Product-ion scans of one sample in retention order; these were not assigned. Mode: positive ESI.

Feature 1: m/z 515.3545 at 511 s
(90.9748 13) | (117.0699 16) | (124.9323 11) | (164.9170 9) | (176.0639 10) | (178.8976 16) | (193.1236 15) | (205.0460 8) | (211.0529 16) | (224.2341 18) | (238.1426 13) | (251.1824 7) | (256.2710 9) | (282.1417 13) | (283.2614 8) | (295.0823 10) | (307.1008 13) | (309.2003 12) | (340.3524 12) | (353.2908 13) | (363.1689 8) | (388.3187 10) | (421.2441 11) | (451.2403 15) | (471.2218 7) | (512.3257 8) | (513.4107 8) | (515.3535 100)

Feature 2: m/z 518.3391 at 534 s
(133.0882 18) | (139.0765 19) | (155.1728 16) | (166.0856 21) | (177.1072 17) | (203.1288 14) | (206.1546 15) | (221.0925 17) | (221.1841 15) | (224.8863 20) | (232.1524 21) | (242.8560 14) | (283.2645 20) | (292.9619 14) | (299.0600 21) | (354.2214 13) | (358.9513 15) | (371.2005 17) | (400.2707 14) | (427.2956 17) | (441.3479 13) | (453.2544 17) | (457.2797 19) | (481.2904 13) | (515.3569 32) | (516.3266 13) | (516.3560 26) | (518.3422 100)

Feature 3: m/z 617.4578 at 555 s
(87.0457 8) | (172.1215 14) | (175.1312 9) | (177.1124 7) | (217.0907 10) | (223.1456 14) | (251.1128 9) | (252.1187 7) | (260.0460 13) | (269.1516 8) | (275.1562 8) | (281.1872 8) | (288.2951 7) | (311.1570 8) | (312.2134 9) | (340.2529 9) | (343.9850 8) | (352.8346 8) | (381.3727 11) | (445.2824 7) | (473.1910 8) | (491.4084 10) | (507.3561 8) | (558.3972 14) | (560.4105 8) | (614.3473 9) | (615.5765 17) | (617.4579 100)

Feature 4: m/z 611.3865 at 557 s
(87.0434 19) | (90.0612 16) | (117.1107 17) | (133.0868 14) | (149.1287 14) | (177.1073 17) | (182.0783 15) | (211.1481 15) | (221.1694 16) | (229.1358 26) | (252.8801 15) | (258.8230 15) | (261.1696 34) | (338.9636 18) | (365.2041 18) | (400.8795 14) | (462.6603 14) | (522.4677 14) | (527.3683 16) | (565.2118 14) | (588.4286 17) | (589.3597 18) | (595.4805 21) | (608.9298 18) | (609.3405 16) | (609.3948 24) | (609.7346 14) | (611.3802 100)

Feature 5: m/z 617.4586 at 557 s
(159.0674 8) | (177.1152 12) | (184.8895 8) | (223.1487 8) | (237.0730 11) | (242.8468 9) | (257.1116 13) | (259.0917 9) | (259.1429 12) | (264.1591 10) | (361.1090 12) | (373.2678 12) | (391.9622 8) | (393.3331 8) | (399.2294 8) | (413.2606 7) | (415.3242 8) | (448.1732 9) | (456.3408 8) | (475.2779 9) | (479.1603 8) | (495.0909 7) | (547.3533 8) | (548.3444 8) | (557.3937 15) | (573.3657 10) | (615.5734 15) | (617.4597 100)

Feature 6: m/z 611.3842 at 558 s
(84.0796 12) | (87.0463 17) | (133.0867 21) | (141.0714 8) | (184.8865 10) | (188.9551 8) | (200.1223 12) | (203.1274 8) | (241.1455 11) | (249.1067 11) | (331.2447 9) | (337.9645 11) | (341.1808 10) | (360.7646 9) | (391.2653 8) | (408.1957 9) | (415.2528 10) | (416.2477 16) | (417.2419 21) | (435.3166 9) | (451.3259 9) | (473.8437 10) | (474.0947 10) | (498.8791 10) | (524.6683 9) | (603.4128 10) | (609.4032 9) | (611.3859 100)

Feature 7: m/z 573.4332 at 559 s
(166.0879 14) | (189.1683 10) | (193.1315 15) | (199.0916 11) | (242.8495 14) | (248.2071 12) | (253.2181 12) | (265.8675 9) | (296.2883 10) | (310.0392 13) | (315.2271 13) | (321.0955 15) | (321.1454 10) | (322.1329 9) | (369.0353 12) | (401.1377 9) | (469.1861 11) | (475.2425 9) | (481.3421 13) | (513.4000 10) | (523.4807 9) | (553.4106 10) | (570.3219 11) | (570.3884 9) | (571.4286 9) | (571.5094 9) | (571.5950 10) | (573.4319 100)

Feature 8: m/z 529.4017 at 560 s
(121.0628 11) | (175.0442 9) | (176.0609 7) | (186.8867 11) | (195.1007 8) | (206.1943 8) | (224.8800 7) | (245.1038 8) | (253.1422 12) | (256.1335 10) | (266.0360 10) | (283.2608 13) | (301.2155 9) | (309.1297 8) | (313.2816 12) | (319.1393 9) | (326.1234 9) | (363.1626 8) | (369.7154 9) | (371.1770 9) | (417.2583 9) | (430.7002 7) | (479.5425 10) | (508.3322 9) | (513.3961 7) | (526.9066 7) | (527.3630 10) | (529.4062 100)

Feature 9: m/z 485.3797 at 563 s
(111.0827 12) | (150.0622 8) | (150.0914 10) | (162.9137 11) | (176.8638 5) | (184.8839 8) | (233.1498 7) | (254.1555 7) | (301.1708 7) | (311.9604 7) | (312.0974 5) | (346.2672 6) | (389.2470 7) | (397.1425 6) | (401.0025 9) | (425.6532 6) | (458.6620 8) | (482.5445 11) | (483.2939 9) | (483.3655 7) | (485.3785 100)

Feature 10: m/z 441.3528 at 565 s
(95.0850 12) | (99.0788 9) | (111.0783 12) | (125.0986 6) | (132.0999 8) | (153.0500 14) | (156.9479 14) | (182.8941 13) | (184.8835 11) | (185.8904 9) | (186.8946 10) | (188.0296 12) | (199.1193 8) | (224.2064 20) | (240.2353 6) | (271.3208 10) | (280.0742 12) | (294.1224 11) | (340.9050 16) | (352.6694 13) | (377.3720 12) | (386.1774 9) | (394.4405 7) | (401.2869 10) | (425.3447 7) | (438.5175 12) | (439.4109 7) | (441.3521 100)

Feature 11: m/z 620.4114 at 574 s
(89.0586 13) | (117.0901 26) | (124.0873 19) | (129.1288 16) | (133.0867 27) | (149.0634 13) | (162.9116 15) | (177.1049 14) | (188.1025 12) | (195.1152 12) | (206.1321 17) | (209.1341 14) | (210.0090 13) | (210.1127 19) | (216.1783 14) | (271.2631 12) | (301.0474 14) | (331.6945 13) | (336.2466 13) | (377.2309 14) | (387.2816 14) | (464.2573 13) | (498.1044 13) | (537.4419 12) | (559.3533 12) | (617.9211 13) | (618.4589 22) | (620.4080 100)

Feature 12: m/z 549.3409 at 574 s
(44.9832 64) | (91.0545 65) | (116.0527 58) | (147.9127 70) | (157.1180 67) | (183.0628 56) | (185.8913 62) | (194.1889 53) | (223.0926 63) | (230.1128 54) | (266.1601 53) | (311.1261 49) | (311.9086 69) | (346.3087 59) | (348.7732 59) | (367.9832 57) | (381.2881 47) | (392.7425 58) | (393.2312 52) | (400.2396 59) | (412.0255 56) | (437.2210 54) | (439.2314 86) | (467.9784 48) | (489.3317 100) | (546.3773 52) | (546.4345 52) | (549.3453 87)

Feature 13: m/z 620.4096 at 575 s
(85.1002 22) | (87.0472 21) | (89.0631 41) | (102.0675 23) | (108.0885 31) | (117.0909 33) | (127.1531 24) | (131.0835 20) | (133.0874 21) | (166.0880 27) | (173.0804 21) | (177.1114 20) | (184.0745 22) | (188.1065 21) | (210.1175 43) | (233.1596 24) | (298.1675 22) | (346.1831 21) | (358.7751 24) | (369.1512 20) | (392.7824 21) | (421.2610 23) | (485.9912 21) | (530.3547 23) | (547.6893 22) | (617.4686 25) | (618.4918 31) | (620.4110 100)

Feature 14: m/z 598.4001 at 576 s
(83.0858 14) | (115.0779 13) | (133.0876 23) | (144.0865 14) | (166.0907 16) | (167.0969 14) | (197.1337 12) | (198.8652 13) | (210.1243 14) | (222.9532 12) | (258.0022 17) | (281.0512 13) | (294.2808 14) | (298.9885 13) | (311.3087 12) | (313.2741 15) | (320.1783 15) | (328.2101 15) | (341.3033 13) | (418.1252 12) | (429.1230 13) | (440.2554 13) | (441.2069 13) | (469.2352 14) | (538.3320 13) | (595.3762 14) | (596.3740 19) | (598.3990 100)

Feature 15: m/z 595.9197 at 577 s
(89.0607 38) | (95.0854 32) | (109.1034 34) | (111.0745 41) | (124.0805 36) | (133.0845 80) | (144.0767 35) | (151.0992 33) | (166.0894 100) | (174.0491 31) | (175.1024 43) | (177.1156 67) | (188.1024 33) | (222.1403 31) | (232.1313 43) | (238.1087 32) | (239.1252 34) | (310.3136 36) | (311.2871 31) | (321.2638 32) | (327.3320 35) | (391.3448 34) | (461.2590 51) | (479.3998 31) | (480.2661 35) | (485.3373 34) | (526.2872 32) | (593.3685 32)

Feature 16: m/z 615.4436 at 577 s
(88.0688 18) | (89.0660 19) | (91.0752 13) | (111.1290 12) | (117.0914 12) | (133.0909 14) | (134.0956 13) | (144.0791 31) | (146.9133 13) | (148.9322 17) | (166.0857 18) | (168.0926 12) | (221.1399 16) | (234.2198 15) | (249.9331 15) | (310.1342 17) | (329.2440 23) | (353.9187 12) | (377.2652 15) | (415.2838 16) | (483.2247 20) | (550.3761 13) | (574.4703 14) | (577.4139 14) | (582.3398 12) | (595.4807 15) | (603.4141 12) | (615.4432 100)

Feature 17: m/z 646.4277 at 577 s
(132.1049 12) | (163.0586 11) | (184.8869 10) | (223.0909 11) | (234.1492 18) | (238.1701 10) | (262.1416 22) | (278.1754 11) | (280.1545 11) | (281.1595 22) | (362.1553 12) | (371.7792 10) | (387.1012 11) | (392.3009 11) | (403.2012 13) | (412.9941 11) | (457.3097 11) | (534.3032 13) | (535.3035 13) | (536.3220 10) | (537.2662 19) | (586.3997 14) | (590.4318 14) | (597.4178 10) | (642.9182 18) | (644.4165 13) | (644.5751 14) | (646.4317 100)

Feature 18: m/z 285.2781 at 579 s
(89.0022 11) | (118.0634 8) | (128.0488 14) | (133.0554 13) | (139.1140 10) | (141.8944 5) | (145.0853 13) | (146.0567 30) | (147.0699 29) | (148.0697 7) | (152.8636 8) | (162.0371 14) | (172.0772 13) | (173.1532 7) | (174.0517 12) | (175.0619 100) | (185.9939 7) | (186.0542 99) | (187.0636 7) | (188.0689 41) | (189.0697 14) | (198.0862 7) | (200.0678 24) | (202.0923 21) | (214.0844 10) | (240.2237 10) | (243.1132 8)

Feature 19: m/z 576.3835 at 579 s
(83.0820 7) | (85.1073 7) | (87.0457 6) | (144.0767 7) | (166.0921 7) | (171.0045 8) | (177.1048 6) | (188.1063 6) | (217.1025 6) | (267.1204 7) | (333.1002 7) | (361.2978 7) | (371.1851 6) | (447.3017 6) | (515.3218 7) | (524.8375 7) | (533.0533 6) | (534.0130 6) | (537.3092 28) | (537.3731 10) | (538.3103 22) | (559.3805 6) | (568.6765 6) | (569.3115 6) | (574.2972 6) | (574.3746 8) | (574.4215 12) | (576.3805 100)

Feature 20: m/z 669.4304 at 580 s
(86.0968 25) | (87.0443 33) | (105.0715 24) | (175.1320 24) | (200.1213 28) | (203.1243 48) | (233.1685 36) | (243.2744 25) | (265.1875 31) | (287.6864 31) | (291.2257 43) | (316.1918 25) | (319.2131 27) | (345.2361 28) | (347.0965 26) | (371.7445 31) | (391.2147 27) | (415.2292 77) | (443.2376 25) | (458.3047 25) | (462.3822 32) | (480.1702 24) | (483.3632 30) | (610.3972 24) | (654.4513 29) | (666.2595 28) | (667.4330 25) | (669.4289 100)

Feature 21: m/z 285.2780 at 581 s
(108.0841 8) | (118.0635 9) | (120.0416 15) | (132.0843 11) | (146.0612 58) | (146.1000 11) | (147.0672 27) | (163.9100 9) | (167.0734 9) | (174.0574 9) | (175.0612 100) | (176.0585 23) | (176.9829 8) | (184.0768 10) | (185.0788 8) | (186.0554 74) | (187.0581 16) | (188.0711 38) | (189.0811 11) | (199.0776 9) | (200.0706 19) | (201.0743 15) | (202.0877 11) | (213.1169 9) | (215.0978 14) | (221.1044 10) | (229.9858 9) | (240.2237 9)

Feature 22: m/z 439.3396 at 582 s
(91.8587 10) | (107.1028 13) | (125.0791 11) | (137.0981 11) | (152.1715 12) | (176.0641 11) | (178.0480 9) | (179.1771 9) | (184.0986 12) | (213.2421 13) | (214.1808 9) | (230.2515 7) | (233.0077 13) | (269.1163 7) | (287.1190 8) | (302.1764 12) | (322.2517 11) | (331.3869 16) | (333.3221 11) | (371.1628 7) | (375.1758 7) | (375.3029 7) | (377.2734 9) | (401.2663 9) | (434.7044 8) | (437.1974 15) | (437.2372 11) | (439.3426 100)

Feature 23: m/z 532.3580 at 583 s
(89.0576 8) | (105.0757 10) | (113.1352 8) | (114.1354 9) | (119.0789 8) | (124.0836 10) | (144.0806 8) | (175.0947 9) | (177.1138 14) | (185.0953 8) | (188.1068 15) | (206.0922 8) | (224.1301 9) | (243.1198 7) | (272.7352 7) | (279.2743 7) | (321.2105 9) | (321.3210 8) | (329.2386 8) | (348.1683 8) | (377.2106 7) | (394.3081 8) | (430.7428 7) | (475.2570 8) | (525.2849 8) | (529.2745 8) | (529.4179 9) | (532.3578 100)

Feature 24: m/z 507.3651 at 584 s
(80.9435 9) | (97.1044 11) | (118.1048 10) | (133.0894 13) | (137.0982 10) | (141.0884 11) | (144.0745 13) | (209.0649 10) | (251.1292 10) | (265.1234 10) | (283.1681 11) | (315.2106 14) | (331.1700 14) | (333.1953 9) | (371.1630 16) | (375.3416 13) | (444.9059 10) | (450.3694 10) | (467.2263 15) | (481.2828 11) | (487.4165 10) | (504.3064 12) | (504.3395 10) | (505.2502 11) | (505.2671 10) | (505.3420 15) | (505.4050 15) | (507.3626 100)

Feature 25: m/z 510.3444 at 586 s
(135.0043 6) | (149.0269 8) | (162.9129 6) | (169.0607 7) | (177.1075 7) | (186.8628 7) | (195.1208 15) | (217.1116 7) | (233.2202 8) | (252.1269 6) | (252.8773 7) | (279.2742 7) | (281.1477 6) | (289.1943 6) | (322.2695 6) | (337.9620 6) | (371.1627 15) | (425.3631 7) | (458.6545 6) | (481.1735 7) | (481.2869 8) | (489.8023 7) | (507.3388 11) | (507.3496 12) | (507.8857 7) | (508.3308 8) | (508.3982 7) | (510.3434 100)

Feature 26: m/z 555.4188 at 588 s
(148.1109 17) | (166.0986 15) | (188.1012 16) | (191.1079 15) | (206.1158 23) | (208.1339 17) | (216.1050 18) | (236.1280 21) | (237.1316 18) | (252.1233 32) | (254.1349 39) | (275.1204 15) | (279.1546 28) | (287.0278 15) | (382.2589 15) | (386.2354 18) | (391.2804 100) | (391.3193 18) | (392.2824 30) | (413.2683 16) | (414.2706 16) | (415.2914 16) | (446.2607 20) | (498.3695 23) | (499.2756 20) | (552.6429 23) | (553.5708 15) | (555.4183 29)

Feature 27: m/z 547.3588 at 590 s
(111.0386 7) | (121.1001 7) | (126.8748 8) | (147.1155 9) | (157.0839 67) | (162.9009 9) | (165.0928 6) | (171.0042 9) | (189.0124 11) | (245.1628 9) | (275.1691 6) | (291.1167 6) | (298.2934 6) | (298.3723 7) | (301.1385 22) | (302.1304 7) | (381.2674 7) | (392.2686 6) | (395.6580 11) | (413.2626 100) | (414.2687 22) | (415.2706 14) | (427.2415 9) | (435.4119 6) | (485.3453 6) | (529.3551 11) | (544.0181 6) | (545.3959 8)

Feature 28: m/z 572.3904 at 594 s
(103.0741 12) | (121.0633 12) | (177.0849 10) | (202.1223 10) | (207.0950 10) | (220.1325 13) | (226.0776 15) | (245.1293 10) | (248.1272 16) | (249.1371 10) | (266.1372 13) | (302.1520 12) | (328.0802 11) | (348.1517 11) | (381.2297 14) | (400.2479 15) | (402.2623 10) | (413.2622 22) | (455.3481 10) | (457.3113 17) | (460.2716 23) | (461.2683 23) | (469.3338 10) | (512.3741 16) | (514.3933 12) | (546.4195 11) | (569.3139 19) | (572.3875 100)

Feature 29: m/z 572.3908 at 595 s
(119.0549 18) | (177.0915 15) | (179.1077 15) | (202.0849 16) | (202.1181 14) | (203.1403 18) | (212.1981 14) | (216.1050 15) | (217.1964 15) | (237.1465 13) | (248.1285 28) | (250.1351 14) | (266.1371 39) | (324.9838 13) | (331.2328 15) | (359.2310 13) | (400.2425 34) | (428.2704 14) | (429.2377 14) | (444.2932 14) | (460.2823 23) | (462.2938 19) | (512.3746 21) | (513.4061 20) | (569.4404 24) | (570.2566 13) | (570.3420 16) | (572.3909 100)

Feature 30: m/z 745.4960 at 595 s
(57.0616 12) | (87.0415 12) | (157.1054 11) | (186.1242 16) | (229.1486 16) | (233.1714 11) | (255.1456 11) | (282.1516 13) | (292.2173 12) | (318.1703 20) | (336.1223 11) | (341.1926 14) | (379.2271 17) | (389.2633 11) | (416.9627 11) | (427.1850 10) | (463.8157 10) | (469.0363 11) | (491.3546 14) | (513.3340 10) | (578.5992 11) | (601.5112 13) | (663.4832 11) | (685.4698 45) | (686.4771 11) | (742.4754 13) | (743.3905 12) | (745.4892 100)

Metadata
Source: Escherichia coli
Mass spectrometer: maXis
Preparation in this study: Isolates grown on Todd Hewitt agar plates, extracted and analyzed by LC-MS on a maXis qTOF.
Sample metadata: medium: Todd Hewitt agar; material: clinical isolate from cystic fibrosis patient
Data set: CF Strains Todd Hewitt Agar
Tags: Cystic fibrosis, bacterial isolates
